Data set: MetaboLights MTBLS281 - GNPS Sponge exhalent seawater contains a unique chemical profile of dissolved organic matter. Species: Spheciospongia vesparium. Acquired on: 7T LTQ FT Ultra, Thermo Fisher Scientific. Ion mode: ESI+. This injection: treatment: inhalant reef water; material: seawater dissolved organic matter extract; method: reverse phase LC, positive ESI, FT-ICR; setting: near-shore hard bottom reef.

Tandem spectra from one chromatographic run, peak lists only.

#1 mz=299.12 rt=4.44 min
237.118  5 / 238.070  5 / 252.171  5 / 253.024  12 / 254.075  7
255.023  8 / 263.029  8 / 271.144  6 / 280.210  31 / 281.018  100
282.029  21

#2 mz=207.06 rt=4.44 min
125.011  6 / 133.106  5 / 138.884  10 / 146.921  12 / 151.015  12
160.947  20 / 162.015  8 / 163.018  7 / 164.059  6 / 165.074  21
175.048  5 / 176.154  4 / 179.036  24 / 188.974  100 / 189.972  14

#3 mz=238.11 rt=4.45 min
176.124  4 / 178.026  6 / 181.993  4 / 192.095  100 / 193.061  4
194.173  16 / 196.112  5 / 201.996  10 / 206.153  5 / 210.023  9
220.052  98 / 221.063  8

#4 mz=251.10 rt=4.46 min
145.964  14 / 179.057  5 / 190.114  6 / 190.981  9 / 205.095  13
207.061  13 / 215.109  7 / 223.069  10 / 232.087  33 / 233.086  100
234.004  9

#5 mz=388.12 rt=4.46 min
326.114  6 / 328.220  4 / 334.209  4 / 342.061  13 / 344.104  14
352.059  19 / 352.985  10 / 360.151  4 / 370.017  100 / 371.026  29

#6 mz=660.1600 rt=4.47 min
534.254  6 / 562.561  5 / 570.355  4 / 580.203  4 / 598.098  14
599.143  10 / 606.986  6 / 614.233  8 / 615.172  7 / 616.138  14
616.979  4 / 624.245  10 / 628.237  15 / 641.352  30 / 642.137  100
643.041  23 / 651.235  17

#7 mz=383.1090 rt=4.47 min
321.132  5 / 337.068  19 / 339.083  10 / 347.037  13 / 365.132  100
365.986  14

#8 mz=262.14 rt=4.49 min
137.046  8 / 149.923  4 / 162.034  6 / 174.015  7 / 176.008  4
187.998  6 / 190.015  6 / 200.007  7 / 202.030  15 / 204.086  6
216.051  38 / 217.072  11 / 218.080  22 / 219.010  6 / 220.112  19
226.142  8 / 229.071  5 / 230.006  5 / 234.135  9 / 244.126  100
244.969  27 / 247.069  5

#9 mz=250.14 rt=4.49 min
190.004  8 / 204.093  11 / 206.107  13 / 221.983  8 / 231.084  7
232.116  100 / 233.062  16

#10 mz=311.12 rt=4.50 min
247.086  5 / 249.047  5 / 251.051  7 / 265.020  18 / 266.062  5
267.028  12 / 275.020  12 / 279.187  6 / 283.020  5 / 293.067  100
293.970  16

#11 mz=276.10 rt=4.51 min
204.065  7 / 212.066  4 / 214.142  8 / 216.048  12 / 217.008  4
218.073  6 / 229.956  17 / 231.035  6 / 232.117  17 / 239.996  10
248.242  7 / 257.184  8 / 258.101  100 / 259.015  24

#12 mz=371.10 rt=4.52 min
309.216  4 / 310.119  5 / 311.149  4 / 324.202  5 / 325.094  11
326.123  9 / 327.133  9 / 334.107  6 / 335.076  17 / 352.155  40
353.103  100 / 354.101  22

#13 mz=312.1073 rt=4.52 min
247.986  7 / 249.939  7 / 252.074  17 / 266.034  13 / 268.140  9
276.057  11 / 280.189  7 / 284.136  8 / 294.101  100 / 295.014  21

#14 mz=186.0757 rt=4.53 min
112.141  4 / 125.932  23 / 127.125  4 / 139.978  14 / 141.944  13
144.043  19 / 158.183  5 / 168.013  100 / 168.964  7

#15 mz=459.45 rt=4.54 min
395.021  6 / 397.172  7 / 404.852  5 / 414.132  8 / 415.109  9
416.083  13 / 423.019  16 / 424.122  10 / 431.279  4 / 441.026  100
442.139  51 / 443.064  4 / 449.750  4

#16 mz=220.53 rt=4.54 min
84.054  5 / 124.102  12 / 135.877  5 / 138.060  5 / 146.143  6
147.090  5 / 149.050  4 / 150.164  5 / 159.977  9 / 161.049  11
162.060  5 / 164.035  6 / 165.087  5 / 174.081  29 / 175.044  18
176.005  11 / 177.026  16 / 177.991  17 / 179.059  14 / 184.119  4
190.115  5 / 192.039  23 / 193.092  17 / 202.052  100 / 203.061  75
204.104  7

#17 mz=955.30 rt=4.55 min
339.285  23 / 461.510  30 / 476.278  15 / 497.789  22 / 507.290  21
512.341  34 / 526.614  8 / 557.296  17 / 651.290  14 / 676.374  63
681.448  27 / 684.757  34 / 736.259  35 / 785.248  30 / 791.968  67
802.889  49 / 815.619  9 / 847.133  47 / 865.862  17 / 875.259  45
893.027  36 / 902.044  19 / 907.390  13 / 910.297  18 / 911.310  79
919.369  93 / 936.766  95 / 937.474  100

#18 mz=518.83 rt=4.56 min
429.203  5 / 454.199  5 / 455.205  4 / 456.020  6 / 457.185  12
458.423  6 / 472.469  7 / 473.130  10 / 474.141  12 / 475.198  22
475.861  5 / 482.164  11 / 483.007  29 / 484.085  6 / 491.285  5
500.100  100 / 501.155  96 / 502.090  10

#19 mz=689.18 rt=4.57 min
309.173  5 / 382.209  7 / 468.397  6 / 552.447  9 / 571.406  6
593.046  6 / 606.758  19 / 609.267  12 / 627.130  13 / 628.180  6
629.186  11 / 636.224  6 / 638.732  6 / 643.031  5 / 644.183  15
645.246  25 / 645.973  7 / 652.284  9 / 653.060  14 / 653.872  21
661.063  6 / 670.089  49 / 670.974  100 / 671.538  27 / 672.430  10
673.066  9 / 679.738  19 / 680.923  8

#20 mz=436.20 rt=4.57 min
222.100  89 / 223.114  11 / 304.122  5 / 364.122  12 / 374.106  10
376.138  4 / 390.168  11 / 391.094  7 / 392.126  16 / 400.279  16
400.994  8 / 408.127  40 / 409.258  6 / 417.227  9 / 418.098  100
419.057  33

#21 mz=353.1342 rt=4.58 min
291.073  8 / 293.086  5 / 294.010  4 / 307.033  13 / 308.147  7
309.165  10 / 317.019  12 / 334.123  19 / 335.086  100 / 336.080  19

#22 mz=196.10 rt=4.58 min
83.913  7 / 104.969  10 / 119.146  4 / 133.068  5 / 136.097  16
137.020  10 / 138.148  16 / 140.114  4 / 150.010  28 / 151.104  7
152.107  7 / 153.015  5 / 154.044  35 / 155.019  5 / 161.095  9
164.063  8 / 167.114  5 / 168.092  15 / 177.008  17 / 178.063  100
179.057  16

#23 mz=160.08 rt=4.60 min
69.882  5 / 88.033  18 / 97.971  6 / 99.997  38 / 110.060  5
114.057  21 / 116.052  10 / 118.058  15 / 119.022  5 / 126.899  5
130.043  6 / 131.126  7 / 132.025  30 / 142.048  100 / 143.068  8
145.098  16

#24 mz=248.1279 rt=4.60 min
202.009  8 / 204.056  5 / 206.157  5 / 220.133  6 / 230.068  100
231.102  12

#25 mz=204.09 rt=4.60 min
125.987  32 / 131.081  4 / 138.039  6 / 143.974  6 / 158.140  6
162.038  6 / 167.927  27 / 176.079  14 / 186.056  100 / 187.087  6

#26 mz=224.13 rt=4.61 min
139.998  4 / 150.093  6 / 163.131  5 / 164.087  6 / 165.105  11
177.056  4 / 178.036  13 / 179.039  5 / 180.056  19 / 181.031  5
181.975  10 / 182.942  5 / 188.100  4 / 196.113  13 / 204.991  20
206.033  100 / 207.027  13 / 208.993  20

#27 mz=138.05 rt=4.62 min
68.941  9 / 82.046  5 / 95.934  100 / 96.918  16 / 110.034  43
111.012  16 / 120.028  34 / 121.040  19 / 122.978  5

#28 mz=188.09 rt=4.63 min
125.876  18 / 127.915  16 / 141.925  29 / 146.085  14 / 151.955  4
156.085  8 / 159.932  16 / 170.009  100 / 170.997  7

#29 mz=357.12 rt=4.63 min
282.200  7 / 296.219  5 / 297.110  5 / 311.095  14 / 312.023  7
313.157  11 / 321.066  11 / 338.148  22 / 339.094  100 / 340.093  24

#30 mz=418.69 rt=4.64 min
338.064  5 / 356.041  7 / 357.173  6 / 358.162  6 / 359.160  5
372.114  8 / 373.051  13 / 374.146  14 / 375.141  14 / 382.060  13
382.992  25 / 390.223  5 / 400.134  100 / 401.031  92 / 402.131  6

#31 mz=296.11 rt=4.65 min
232.076  100 / 233.035  5 / 234.145  6 / 234.991  6 / 236.006  8
249.138  4 / 250.032  87 / 251.078  8 / 252.078  13 / 254.103  5
259.995  13 / 268.091  5 / 277.107  26 / 278.080  88 / 279.017  14

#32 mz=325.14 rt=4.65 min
263.149  5 / 265.057  4 / 268.071  26 / 269.146  27 / 279.081  8
281.073  11 / 289.041  10 / 307.064  100 / 308.072  14

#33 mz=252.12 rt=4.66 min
206.059  6 / 207.065  5 / 208.063  4 / 233.131  16 / 234.064  100
235.140  7

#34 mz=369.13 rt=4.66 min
305.184  5 / 307.079  7 / 323.110  12 / 324.156  9 / 325.122  8
333.137  10 / 334.093  5 / 350.192  20 / 351.040  100 / 352.074  19

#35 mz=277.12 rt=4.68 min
213.149  18 / 215.152  9 / 217.025  7 / 231.059  56 / 232.184  7
233.087  23 / 235.193  13 / 241.152  5 / 249.282  14 / 258.151  5
259.098  100 / 260.088  23

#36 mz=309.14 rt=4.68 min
247.030  6 / 263.075  7 / 264.072  4 / 265.159  10 / 273.049  8
281.172  4 / 290.118  14 / 291.122  100 / 292.161  14

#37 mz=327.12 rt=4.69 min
267.118  5 / 281.075  13 / 282.140  5 / 283.083  9 / 291.111  10
308.205  7 / 309.067  100 / 309.974  19

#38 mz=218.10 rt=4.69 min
125.969  23 / 137.951  8 / 143.987  5 / 158.068  12 / 160.121  7
167.889  46 / 171.981  24 / 173.168  7 / 174.159  11 / 176.055  28
176.925  8 / 181.780  7 / 185.992  85 / 188.964  6 / 190.215  14
199.215  6 / 200.059  100 / 200.938  21 / 202.095  6 / 202.987  41

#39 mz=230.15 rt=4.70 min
97.935  13 / 125.962  100 / 170.138  7 / 184.089  8 / 186.010  4
188.014  6 / 197.999  5 / 202.074  10 / 212.025  57 / 213.077  9

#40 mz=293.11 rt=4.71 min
206.020  5 / 230.076  5 / 231.063  9 / 232.077  5 / 233.034  5
234.098  4 / 247.006  12 / 248.073  8 / 249.083  12 / 257.081  7
265.100  5 / 274.150  37 / 275.036  100 / 276.092  10

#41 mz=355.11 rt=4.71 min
282.119  6 / 293.196  6 / 294.159  5 / 295.131  6 / 309.073  14
310.225  7 / 311.130  7 / 319.077  11 / 336.127  23 / 337.092  100
338.023  20

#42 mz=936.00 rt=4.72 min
323.278  10 / 371.290  12 / 371.895  17 / 387.035  14 / 400.895  46
415.035  16 / 434.169  16 / 461.271  19 / 464.202  13 / 469.327  12
470.310  28 / 491.097  28 / 492.039  28 / 499.986  18 / 529.315  45
551.958  13 / 608.324  24 / 743.503  14 / 776.932  16 / 782.220  36
793.046  11 / 873.449  14 / 880.831  15 / 899.050  39 / 900.112  27
904.657  19 / 917.041  100 / 917.919  42

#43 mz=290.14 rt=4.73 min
230.000  11 / 231.001  5 / 244.076  11 / 245.108  7 / 246.117  15
254.141  14 / 262.168  5 / 272.121  100 / 273.007  17

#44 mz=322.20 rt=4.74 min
122.041  11 / 123.006  13 / 136.063  6 / 192.086  78 / 208.043  7
258.216  4 / 260.169  5 / 262.085  6 / 276.100  20 / 277.120  5
278.115  10 / 286.166  10 / 294.196  18 / 304.091  100 / 305.234  15

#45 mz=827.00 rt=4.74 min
328.230  9 / 388.686  11 / 393.225  16 / 395.408  9 / 412.165  11
471.922  9 / 488.149  15 / 501.583  19 / 534.368  15 / 537.048  10
556.379  9 / 608.964  11 / 657.486  9 / 695.099  12 / 699.825  27
702.570  13 / 736.926  27 / 773.606  10 / 777.912  18 / 782.163  24
783.086  57 / 790.057  42 / 791.058  35 / 795.789  14 / 800.193  30
808.006  100 / 808.592  18 / 809.141  92

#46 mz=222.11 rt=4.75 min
147.979  19 / 161.979  6 / 164.207  9 / 176.035  45 / 178.100  11
180.233  9 / 194.180  14 / 203.087  7 / 204.067  100 / 204.946  8
207.196  12

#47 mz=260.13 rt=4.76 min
145.998  4 / 167.934  5 / 170.040  9 / 186.105  10 / 196.079  22
198.110  13 / 200.122  5 / 214.116  28 / 215.029  11 / 216.094  9
217.134  4 / 218.012  6 / 224.060  13 / 231.200  4 / 232.161  7
241.078  13 / 242.103  100 / 243.030  17

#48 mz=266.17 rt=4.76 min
149.998  6 / 180.086  25 / 181.033  6 / 198.079  28 / 206.141  8
208.160  5 / 220.124  12 / 222.109  11 / 230.104  7 / 238.189  6
248.106  100 / 249.106  12

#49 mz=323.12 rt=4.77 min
122.007  11 / 123.006  11 / 136.046  5 / 192.185  49 / 193.136  15
261.198  8 / 263.138  6 / 276.134  7 / 277.106  13 / 278.130  6
279.114  11 / 287.216  8 / 294.286  8 / 295.194  10 / 304.198  26
305.106  100 / 306.124  16

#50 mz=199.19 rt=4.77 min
82.990  5 / 109.094  9 / 111.101  5 / 124.916  6 / 129.080  4
133.094  5 / 138.051  6 / 139.007  11 / 140.031  4 / 141.964  4
151.026  6 / 153.041  15 / 154.001  5 / 155.018  4 / 155.888  5
157.108  10 / 157.962  19 / 163.050  9 / 167.176  5 / 171.056  11
181.005  100 / 182.029  30

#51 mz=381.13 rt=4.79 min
319.123  8 / 334.986  15 / 337.143  10 / 345.104  19 / 363.062  100
364.099  18
